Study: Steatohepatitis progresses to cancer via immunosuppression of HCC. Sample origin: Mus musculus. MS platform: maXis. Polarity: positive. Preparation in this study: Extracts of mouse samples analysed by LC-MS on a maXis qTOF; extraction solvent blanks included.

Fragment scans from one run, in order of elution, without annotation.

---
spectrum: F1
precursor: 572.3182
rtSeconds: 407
mz_array: [95.0830,122.0620,140.0699,158.0834,169.0856,176.0924,220.0347,276.0630,293.9770,299.2600,300.2588,343.8831,355.1430,367.2303,440.2825,481.2267,500.2812,501.2877,518.2885,519.2858,536.2842,554.3181,569.2246,569.2711,570.2756,572.3171]
intensity_array: [5,16,24,45,4,34,15,6,4,100,15,4,4,4,7,4,6,6,38,8,10,9,4,21,25,83]

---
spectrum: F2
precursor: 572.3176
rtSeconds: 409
mz_array: [119.0901,122.0580,140.0715,141.0733,158.0816,159.0886,171.0119,176.0924,193.1127,194.1026,201.1627,277.0464,299.2590,300.2605,379.2156,421.2235,441.3124,500.2818,518.2878,519.2902,523.2402,536.2875,554.3130,569.1879,569.2628,570.2711,570.3387,572.3228]
intensity_array: [4,6,9,4,39,5,5,20,4,5,4,4,77,16,4,4,5,7,44,13,5,10,8,4,5,10,5,100]

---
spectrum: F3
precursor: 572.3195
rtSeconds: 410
mz_array: [122.0584,140.0724,158.0817,176.0901,202.1628,209.7906,220.0362,226.0902,249.1140,274.0709,277.0744,294.0665,299.2592,300.2610,315.7125,321.1757,439.2494,440.2752,455.1892,500.2732,518.2874,519.2787,536.2936,536.3534,569.2694,570.2897,570.3685,572.3163]
intensity_array: [16,13,33,27,4,5,17,4,4,9,4,6,100,13,5,4,4,4,5,7,34,7,5,4,9,10,6,74]

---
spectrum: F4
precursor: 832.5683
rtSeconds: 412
mz_array: [268.2631,299.2565,300.2585,422.2666,440.2769,441.2786]
intensity_array: [5,46,8,8,100,29]

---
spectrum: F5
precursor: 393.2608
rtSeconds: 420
mz_array: [391.2448,393.2603]
intensity_array: [100,64]

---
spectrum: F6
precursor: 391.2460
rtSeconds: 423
mz_array: [85.1029,91.0527,111.0824,121.0289,132.0656,137.0613,159.8356,160.0589,166.0688,193.0822,195.0750,215.1637,219.2119,227.8217,243.1698,249.0810,252.2201,259.2019,300.7460,333.1715,347.1808,355.3112,363.1014,371.2177,385.3145,389.1978,389.2710,391.2463]
intensity_array: [3,2,2,1,1,2,2,2,2,2,1,1,2,2,1,2,1,1,1,1,2,1,2,2,2,2,9,100]

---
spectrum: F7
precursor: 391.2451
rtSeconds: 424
mz_array: [94.0734,107.0865,110.0639,115.0821,156.0762,163.0737,166.0176,195.9411,206.1561,223.1702,224.0666,229.1948,247.0980,263.2412,270.1423,301.2627,305.9848,312.6742,318.1649,325.1541,347.2019,348.2007,352.7424,358.7056,359.2130,367.7029,389.2713,391.2432]
intensity_array: [2,3,3,3,4,3,2,3,2,4,2,2,4,2,2,2,3,3,2,2,7,2,2,3,3,2,6,100]

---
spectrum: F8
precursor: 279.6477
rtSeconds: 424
mz_array: [87.1050,95.0844,104.1125,118.9173,119.0186,125.0007,154.9411,162.9439,165.0565,172.9502,181.0297,181.9664,183.0952,184.0718,198.9707,210.9724,221.0690,228.9756,240.0021,240.0956,241.0970,258.1264]
intensity_array: [17,12,18,32,13,26,54,17,12,13,29,12,12,100,14,19,14,26,12,55,13,17]

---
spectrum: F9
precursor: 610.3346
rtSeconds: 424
mz_array: [115.0891,122.0582,140.0695,141.0762,158.0828,176.0934,220.0364,288.1417,292.0719,299.2666,302.3167,309.1270,337.2761,356.1452,374.6609,455.7490,496.3611,538.2939,542.3126,556.3020,573.2993,574.3209,592.3096,607.3241,608.3683,608.4147,608.8018,610.3381]
intensity_array: [7,15,7,7,31,11,15,9,6,10,6,7,72,6,8,8,9,13,10,43,7,9,16,7,8,9,10,100]

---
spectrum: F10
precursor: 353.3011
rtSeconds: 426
mz_array: [81.0770,83.0847,107.0493,122.0285,143.0529,147.0647,179.0346,185.1030,213.1886,236.1694,243.2108,252.2623,259.2033,260.2050,261.1473,261.2116,263.1896,263.2351,287.7121,306.1889,308.9457,309.1982,317.1314,337.2591,351.2516,351.3087,351.7127,353.3023]
intensity_array: [8,11,4,6,6,5,31,5,5,5,6,5,6,5,5,7,6,18,5,6,6,5,5,5,15,6,5,100]

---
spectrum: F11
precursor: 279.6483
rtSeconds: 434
mz_array: [81.0701,86.0963,95.0847,104.1064,112.9940,118.9185,130.9999,133.0987,135.9234,149.0133,158.0384,162.9479,163.9530,165.1330,180.9545,184.0553,184.0731,192.9570,198.9678,205.0920,224.1088,228.9747,240.0982,246.9859,249.1163,250.1239,250.9799,258.0453]
intensity_array: [50,39,50,81,96,34,50,39,35,55,56,37,37,36,46,52,100,43,57,44,44,43,40,33,32,36,39,50]

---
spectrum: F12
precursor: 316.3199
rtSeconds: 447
mz_array: [117.0667,132.1066,135.0806,140.0047,143.0862,165.0719,167.0446,187.8647,191.1902,213.0574,226.2204,227.1580,238.2522,239.2250,243.1125,247.1325,248.1629,265.7028,278.2869,280.2693,280.3049,297.2427,298.2688,299.2735,300.9787,314.2446,314.3449,316.3181]
intensity_array: [11,10,10,13,12,10,12,12,16,12,17,19,18,13,14,13,14,11,11,16,15,14,100,22,12,22,17,92]

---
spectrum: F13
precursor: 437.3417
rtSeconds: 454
mz_array: [119.0877,135.1138,147.1184,149.1323,159.1176,161.1313,163.1508,175.1444,178.1657,185.1330,186.1098,189.1645,203.1777,211.1437,213.1644,215.1820,217.1962,225.1617,245.1543,249.1835,266.2822,381.2846,391.3343,392.3429,393.3253,417.2108,435.3609,437.3437]
intensity_array: [7,8,7,19,13,8,12,15,7,10,7,35,20,7,11,11,7,7,8,7,7,6,27,7,7,10,6,100]

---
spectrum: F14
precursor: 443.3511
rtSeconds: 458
mz_array: [86.0978,119.0860,121.1043,135.1141,145.0995,161.1332,173.1320,175.1507,177.1647,185.1329,189.1613,193.1554,199.1438,213.1659,219.1413,231.1772,247.2150,367.2921,382.2477,398.2715,423.3114,424.3354,425.2936,425.3427,426.3502,441.2567,441.3199,443.3530]
intensity_array: [9,31,13,10,12,18,19,12,18,17,9,11,10,12,11,12,9,21,9,15,24,12,9,48,24,28,37,100]

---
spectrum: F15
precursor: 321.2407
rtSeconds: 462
mz_array: [95.0840,115.0459,136.0873,137.1395,142.0160,161.1249,163.1109,169.1686,185.0278,204.1364,205.0880,221.1300,233.2233,234.1985,245.1954,245.2212,262.2573,262.2993,263.0912,275.1261,279.1988,290.1395,302.2056,305.2174,305.2991,319.2231,319.2597,321.2368]
intensity_array: [4,2,4,5,3,3,4,3,3,4,3,3,4,3,4,3,22,3,2,2,3,2,4,3,3,10,3,100]

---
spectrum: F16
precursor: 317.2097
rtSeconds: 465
mz_array: [85.1000,110.0963,115.9989,123.1143,184.0760,193.1224,194.0284,194.2004,195.0998,199.1109,201.0103,210.9253,213.1664,225.1531,225.2178,241.2457,246.9920,259.1478,265.1486,270.2123,277.1485,298.3142,300.2522,311.1497,315.0231,315.1914,315.3102,317.2086]
intensity_array: [3,4,3,2,3,2,3,3,2,2,3,3,3,3,5,2,2,3,3,2,3,3,4,2,2,3,6,100]

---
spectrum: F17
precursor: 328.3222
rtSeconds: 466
mz_array: [250.2478,280.2998,292.2996,310.3108,311.3131,312.2524,328.3220]
intensity_array: [5,10,8,100,15,10,5]

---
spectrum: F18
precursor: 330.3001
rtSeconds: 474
mz_array: [76.0384,81.0710,95.0860,121.1003,123.1173,149.1271,216.9711,228.1844,238.1762,238.2127,240.2695,241.2673,251.1712,252.2664,253.2776,266.2663,270.2860,271.2889,279.1680,294.2768,298.6902,310.3092,311.3178,312.2902,313.2947,320.1955,328.3238,330.3029]
intensity_array: [15,11,5,6,9,6,5,6,6,6,17,5,6,39,8,6,8,7,6,7,9,57,27,100,17,7,5,58]

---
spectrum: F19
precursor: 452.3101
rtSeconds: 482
mz_array: [95.0859,125.0564,135.0800,149.1331,159.1185,161.1341,173.1303,189.1250,209.1319,213.1691,215.1772,218.1746,219.1737,221.1528,261.1843,280.3017,286.2312,298.3126,301.2188,364.3452,378.2809,419.8073,428.9903,433.2579,434.3057,437.3460,449.3729,452.3155]
intensity_array: [24,18,23,23,25,26,26,28,18,27,27,20,19,22,46,48,18,32,39,19,21,20,20,19,20,57,30,100]

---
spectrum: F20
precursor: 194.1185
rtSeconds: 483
mz_array: [133.1036,135.0453,149.0135,169.9719,171.0357,173.1339,191.1422,194.1170]
intensity_array: [14,23,14,12,12,9,5,100]

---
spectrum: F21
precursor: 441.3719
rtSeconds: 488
mz_array: [95.0855,109.0978,119.0865,121.0988,123.1173,133.1000,135.1183,145.1021,149.1357,153.1291,157.1004,159.1172,161.1333,163.1499,175.1507,177.1644,189.1645,201.1618,203.1810,219.1718,221.1921,229.1981,247.2036,257.2298,281.2265,423.3616,424.3701,441.3662]
intensity_array: [10,9,10,16,16,23,16,11,16,11,10,13,19,10,16,15,14,11,9,12,9,12,16,11,9,11,18,100]

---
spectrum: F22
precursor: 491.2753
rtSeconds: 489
mz_array: [176.9921,194.9996,229.0444,248.2092,251.0279,265.0421,269.0387,312.9396,322.3303,331.2806,339.2910,340.2924,353.3095,354.2981,358.6986,361.1990,399.2296,434.2787,449.8182,460.9221,485.1440,485.2951,488.3715,488.7988,489.1886,489.2748,489.3361,491.2747]
intensity_array: [12,6,4,5,22,3,3,4,3,3,11,5,10,3,4,3,5,3,4,3,3,4,5,3,4,4,9,100]

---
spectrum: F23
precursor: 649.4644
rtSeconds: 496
mz_array: [74.8823,126.0239,137.0570,144.0595,155.0111,173.0199,184.0719,228.0342,237.1942,257.1657,270.1547,297.1343,309.0206,319.2257,337.2332,341.1020,349.0031,352.2489,408.7779,471.3413,496.4012,552.3143,605.8980,632.3235,646.3690,646.4473,647.3287,649.4644]
intensity_array: [3,3,3,3,4,3,3,3,3,3,2,2,4,4,8,2,3,3,3,4,3,3,3,3,3,4,4,100]

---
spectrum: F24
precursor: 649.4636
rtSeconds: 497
mz_array: [106.0525,139.0363,140.0666,184.0732,215.1711,217.1817,228.9830,229.0919,259.1433,297.1890,320.2247,335.2158,339.2687,414.7593,471.3428,472.3449,495.2608,511.3380,548.3057,556.1764,604.0368,631.2849,632.1112,632.3569,647.3113,647.3770,647.4628,649.4644]
intensity_array: [4,3,3,5,3,4,4,4,3,4,5,5,5,4,5,4,5,4,4,4,3,5,5,5,5,3,8,100]

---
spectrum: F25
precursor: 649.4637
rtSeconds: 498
mz_array: [95.0465,123.0406,129.0739,184.0636,207.0031,209.1523,247.0571,264.1515,319.2260,324.1018,335.2206,336.2303,339.0896,339.2880,353.2300,383.0577,398.3020,399.3064,406.2076,431.2749,449.2557,501.2977,608.1150,625.4739,646.4117,647.3737,647.4455,649.4597]
intensity_array: [4,4,4,5,5,5,7,6,6,5,7,5,4,6,8,4,5,4,7,5,5,8,5,4,5,8,7,100]

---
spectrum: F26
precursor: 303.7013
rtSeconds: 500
mz_array: [97.9896,109.0967,125.0246,135.1167,143.0378,154.9448,159.1183,161.0481,175.1513,189.1597,194.1241,201.1676,207.1726,211.2033,233.1561,242.1635,260.1776,263.1702,272.1837,281.1807,285.2422,289.6843,290.1418,290.1875,292.1943,292.6938,301.1979,301.6989]
intensity_array: [8,7,6,11,12,6,10,16,10,10,7,5,7,6,9,25,11,9,13,6,13,7,6,7,100,45,15,13]

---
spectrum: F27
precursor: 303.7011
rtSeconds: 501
mz_array: [97.9919,116.0010,121.1001,143.0384,145.0962,159.1163,175.1477,188.0611,201.1691,233.1548,242.1611,251.1678,253.0745,260.1718,263.0251,263.1773,272.1786,281.1896,281.6893,283.6976,284.2600,285.2465,289.6868,292.1938,292.6932,293.1865,301.2034]
intensity_array: [9,6,7,4,5,8,4,6,5,12,10,7,6,9,5,6,5,18,7,6,5,5,13,100,47,7,9]

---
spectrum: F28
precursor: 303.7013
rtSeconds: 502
mz_array: [97.9905,119.0840,143.0385,147.1179,148.1189,149.1338,161.0482,161.1324,179.0591,189.1643,228.9817,233.1554,241.1371,242.1633,250.1629,251.1614,260.1711,263.1755,272.1801,281.1869,283.1975,289.6860,290.1903,292.1932,292.6939,293.1955,294.1880,299.6724]
intensity_array: [14,19,10,15,9,15,13,12,13,9,14,10,8,26,9,22,24,8,21,21,12,16,13,96,100,14,11,17]

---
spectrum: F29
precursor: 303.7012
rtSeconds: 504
mz_array: [104.1053,109.1007,111.0824,115.0085,133.0993,135.1195,149.1363,161.0438,175.1452,179.0624,189.1665,242.1578,250.9642,251.1769,260.1675,280.8777,281.1870,283.1841,289.6842,289.7286,290.1902,291.1809,292.1929,292.6925,293.1905,299.6716,301.2000,301.6989]
intensity_array: [12,14,9,9,16,14,20,13,11,10,9,13,10,11,22,9,25,9,11,10,20,17,100,44,9,9,14,12]

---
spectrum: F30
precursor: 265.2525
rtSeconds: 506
mz_array: [93.0653,97.0994,98.9878,101.1084,107.0832,109.1018,121.0971,124.0884,128.9553,135.1140,136.9328,137.1315,149.1335,154.9391,165.1650,178.1204,181.1638,191.1284,191.1784,230.0695,236.0069,247.2469,248.2438,259.1112,263.7385,265.2505]
intensity_array: [9,17,12,9,16,21,15,9,8,8,9,6,11,9,8,6,9,18,22,7,9,40,12,7,13,100]

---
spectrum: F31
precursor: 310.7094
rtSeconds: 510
mz_array: [81.0668,96.9962,97.9887,135.1168,173.1345,211.1396,217.2001,231.1531,240.1634,241.1665,249.1691,250.2253,264.2610,287.6943,292.2632,293.2658,296.6968,299.1997,299.7040,300.2052,303.3584,308.2069,308.7064]
intensity_array: [4,6,5,4,7,7,4,8,17,5,22,4,6,11,42,5,11,100,52,10,5,21,11]

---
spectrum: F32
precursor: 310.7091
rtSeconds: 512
mz_array: [97.9913,121.1033,149.1259,157.8358,191.1771,201.1625,216.1828,222.1487,231.1549,240.1605,241.1756,249.1716,258.1721,265.2666,267.1790,276.1467,287.6878,290.1999,290.6968,292.2648,293.2693,296.6983,299.2015,299.7042,300.2050,307.6679,308.2028,308.7051]
intensity_array: [8,15,7,8,9,7,7,13,14,42,7,22,9,7,7,7,9,9,7,20,7,11,100,48,23,7,23,18]

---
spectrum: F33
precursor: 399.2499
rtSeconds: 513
mz_array: [128.0942,130.0627,133.0603,135.1200,144.1060,165.0523,210.1025,210.8868,211.2048,218.1980,242.1907,261.1804,268.2293,277.2117,281.1682,291.0755,299.3016,300.2908,302.1163,311.1673,342.2944,366.3355,378.2217,379.3176,380.3372,389.2236,397.2822,399.2489]
intensity_array: [5,4,6,4,6,7,5,6,5,5,6,6,5,11,6,7,5,10,5,5,5,4,5,6,8,7,9,100]

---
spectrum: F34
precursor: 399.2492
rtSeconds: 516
mz_array: [130.0622,137.0432,157.0910,163.8601,184.9837,201.1664,227.0238,240.1893,277.2235,300.1995,313.1935,317.1670,319.2593,324.2885,334.2698,336.2828,338.2018,354.1799,357.2344,367.7409,377.2097,379.3312,380.2802,380.3357,381.2896,396.2238,397.3452,399.2513]
intensity_array: [6,7,7,9,8,8,6,8,7,11,7,6,6,9,13,6,10,7,7,11,9,6,9,8,10,7,17,100]

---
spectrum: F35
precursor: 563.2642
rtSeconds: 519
mz_array: [146.0857,193.1189,212.1028,251.0558,270.0867,279.2093,294.1091,356.2326,415.2737,419.7725,423.3575,429.8143,431.2142,432.2180,441.5060,445.2305,492.2509,504.2511,515.3096,515.3683,525.2842,560.2317,560.3621,560.3973,560.4849,561.3135,561.3864,563.2653]
intensity_array: [5,5,5,5,8,5,5,5,5,6,5,5,6,5,5,6,6,10,10,5,7,5,9,6,8,7,17,100]

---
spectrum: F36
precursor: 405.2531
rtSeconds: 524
mz_array: [158.0980,186.0923,187.0958,188.1047,189.1087,202.1201,203.1181,216.1403,218.1536,275.1315,304.1338,305.1333,320.1555,332.1627,333.1640,334.1651,335.1800,345.1763,347.1758,348.1833,349.1913,350.1962,351.1936,375.2065,389.2264,390.2271,403.2280,405.2525]
intensity_array: [3,6,3,21,4,4,16,6,4,4,7,3,3,18,16,15,3,3,6,4,51,12,5,4,8,4,3,100]

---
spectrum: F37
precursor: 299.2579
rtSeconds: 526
mz_array: [80.0206,81.0680,93.0692,96.0858,97.1029,123.1172,133.1047,141.1302,161.0194,163.0242,165.1654,181.1686,191.0755,219.1515,235.1356,239.1545,257.1632,263.2323,265.7149,279.2440,281.1512,281.2289,286.6872,295.6996,296.7004,297.2147,297.7428,299.2558]
intensity_array: [10,8,10,8,11,20,9,29,9,8,12,15,8,11,9,10,10,8,12,10,8,8,37,15,9,12,9,100]

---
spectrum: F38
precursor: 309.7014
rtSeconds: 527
mz_array: [81.0697,121.1023,122.1118,135.1182,139.0182,173.1270,200.1515,205.1598,218.1253,230.1549,239.1530,240.1628,248.1546,257.1646,260.1742,266.1669,275.1732,275.2324,280.1905,287.1866,289.6878,292.2642,297.1922,298.1965,298.6947,299.1550,307.1898,307.7003]
intensity_array: [16,14,12,9,16,16,13,8,11,15,28,14,38,28,10,12,9,10,11,17,12,10,10,100,62,9,28,26]

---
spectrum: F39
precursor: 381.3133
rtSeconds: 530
mz_array: [80.0215,100.0752,105.0468,107.0843,121.1020,139.1069,143.0861,155.0868,171.0619,175.1462,190.0239,211.0114,211.1481,217.1631,230.1602,257.1957,289.1785,315.2202,323.2691,342.3093,348.1890,364.3237,369.3532,375.0074,378.2864,379.2361,379.2950,381.3098]
intensity_array: [9,23,10,19,14,18,21,10,11,11,9,11,9,20,9,12,13,9,10,13,11,9,17,9,10,12,18,100]

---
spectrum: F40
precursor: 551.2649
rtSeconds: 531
mz_array: [184.0732,214.1394,344.2180,407.2279,408.2221,423.2528,424.2610,435.2177,436.2318,449.2474,450.2430,451.2096,451.2455,480.3082,492.0952,495.2844,496.2752,507.3485,508.2532,523.2727,524.2877,535.2336,536.2350,540.5243,548.3239,548.3663,549.4532,551.2657]
intensity_array: [2,2,2,3,2,2,3,3,3,2,3,1,4,2,2,3,2,2,3,11,3,1,7,2,2,2,2,100]

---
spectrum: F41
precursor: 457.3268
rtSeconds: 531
mz_array: [93.0719,119.0617,133.1051,137.0621,146.1335,149.1330,163.0404,167.0185,175.1472,215.1821,217.1920,231.1421,235.0936,235.1333,259.1299,271.2384,301.0648,303.0305,318.2946,321.2693,325.2029,355.2141,398.2862,406.6570,418.2019,439.3629,455.3316,457.3296]
intensity_array: [3,4,3,5,3,4,4,4,5,3,3,3,3,5,4,4,4,4,3,3,4,5,4,4,6,7,21,100]

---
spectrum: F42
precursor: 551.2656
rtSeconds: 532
mz_array: [122.0686,142.0258,177.0548,184.0742,212.1445,287.1230,391.1915,393.2110,405.1638,408.2261,421.2432,422.2446,433.2154,436.2276,463.2111,495.2760,507.2336,508.2361,515.3784,523.2666,524.2742,530.4555,535.2317,540.5289,548.2966,549.3456,549.4127,551.2644]
intensity_array: [3,4,3,4,3,3,3,5,3,5,3,3,3,6,4,5,3,6,3,13,5,3,4,3,3,5,3,100]

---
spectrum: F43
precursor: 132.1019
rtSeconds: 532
mz_array: [86.0965,132.1011]
intensity_array: [55,100]

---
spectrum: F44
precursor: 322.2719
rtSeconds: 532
mz_array: [135.1194,139.0514,141.1248,145.1021,163.1130,171.1028,177.1079,189.1406,207.1729,210.0943,218.1411,225.1594,229.0720,233.0693,234.1610,245.1041,249.2228,263.0310,268.1719,275.2035,292.1454,292.1789,296.0843,301.0684,309.1897,309.6863,318.2195,322.2691]
intensity_array: [8,11,6,10,9,8,9,6,10,8,9,9,7,8,9,8,8,6,7,6,6,8,6,7,7,14,12,100]

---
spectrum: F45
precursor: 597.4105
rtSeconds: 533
mz_array: [99.0412,99.1190,119.0841,122.9943,135.0851,137.0649,137.0985,175.0561,188.0290,201.1620,253.0090,253.2106,279.2297,303.1237,330.2346,345.0111,367.1928,403.3615,421.3706,428.7606,438.3128,538.2781,550.3041,574.2825,594.4089,594.4460,595.3379,597.4167]
intensity_array: [9,8,13,8,9,10,9,8,8,14,9,8,8,8,9,10,8,13,19,8,11,8,9,9,10,12,9,100]

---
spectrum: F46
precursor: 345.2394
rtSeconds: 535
mz_array: [85.1006,95.0766,125.0595,140.9958,173.0758,175.1461,177.1245,183.0324,190.0709,191.0977,195.0543,203.1325,220.9637,221.1196,222.1147,256.2184,258.1402,271.9757,290.9556,311.6738,324.2362,327.2584,336.6966,337.2099,343.1575,343.2231,343.2677,345.2418]
intensity_array: [8,4,4,5,6,4,7,4,7,8,5,5,6,4,5,6,5,6,11,6,8,4,7,5,5,4,9,100]

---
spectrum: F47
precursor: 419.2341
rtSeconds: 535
mz_array: [93.0689,121.0841,121.1003,137.0595,147.1155,159.1180,161.1362,171.1157,175.1090,185.1311,189.0771,202.1229,203.1754,206.1615,216.1420,219.1715,240.1372,295.2458,296.2390,319.1510,320.1410,335.1730,346.2118,363.1691,387.2027,389.1806,417.2965,419.2328]
intensity_array: [8,6,7,44,10,6,11,13,10,8,7,10,12,6,9,8,8,12,9,7,8,20,11,11,10,6,100,61]

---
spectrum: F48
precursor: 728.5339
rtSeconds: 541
mz_array: [131.0028,149.0106,197.1215,206.1261,243.1432,319.1917,337.2061,374.2582,374.7601,375.2599,375.7638,377.2678,378.2719,551.3949,551.9003,552.3990]
intensity_array: [8,5,5,4,21,9,16,100,50,7,4,41,11,40,30,10]

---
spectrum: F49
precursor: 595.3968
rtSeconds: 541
mz_array: [97.0262,99.0439,152.0830,153.0441,188.0918,190.1647,206.1307,221.1214,296.2300,303.1429,337.2008,345.1236,366.2867,367.1994,374.2594,374.7544,411.1386,415.2744,418.2946,419.3552,422.2576,422.7636,426.2708,495.7812,592.3674,593.3792,593.4813,595.3931]
intensity_array: [52,6,5,5,6,5,5,10,5,6,5,6,5,5,22,10,5,7,9,7,7,5,5,6,6,6,5,100]

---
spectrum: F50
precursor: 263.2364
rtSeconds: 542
mz_array: [95.0860,99.0786,107.0846,109.0630,109.1023,119.0865,122.1037,123.1132,133.0985,141.1345,146.9818,149.1307,151.1138,151.1455,161.1341,163.1494,165.1651,181.9976,197.1184,226.0463,244.2101,245.2287,263.2388]
intensity_array: [6,5,6,5,3,8,6,10,9,5,5,3,4,5,5,9,4,3,5,4,5,10,100]

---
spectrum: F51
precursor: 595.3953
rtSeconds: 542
mz_array: [97.0264,121.0988,123.1237,142.0906,183.0296,184.0716,186.0747,193.0619,196.1713,206.1277,243.1497,337.2110,346.2589,346.7617,369.2064,374.2596,386.2303,392.7565,415.2483,416.2931,418.3016,441.2938,474.2572,509.2874,517.3345,556.3745,592.3712,595.3964]
intensity_array: [33,5,5,7,5,9,6,6,5,6,5,10,7,7,6,29,6,5,8,6,9,8,6,7,6,6,6,100]
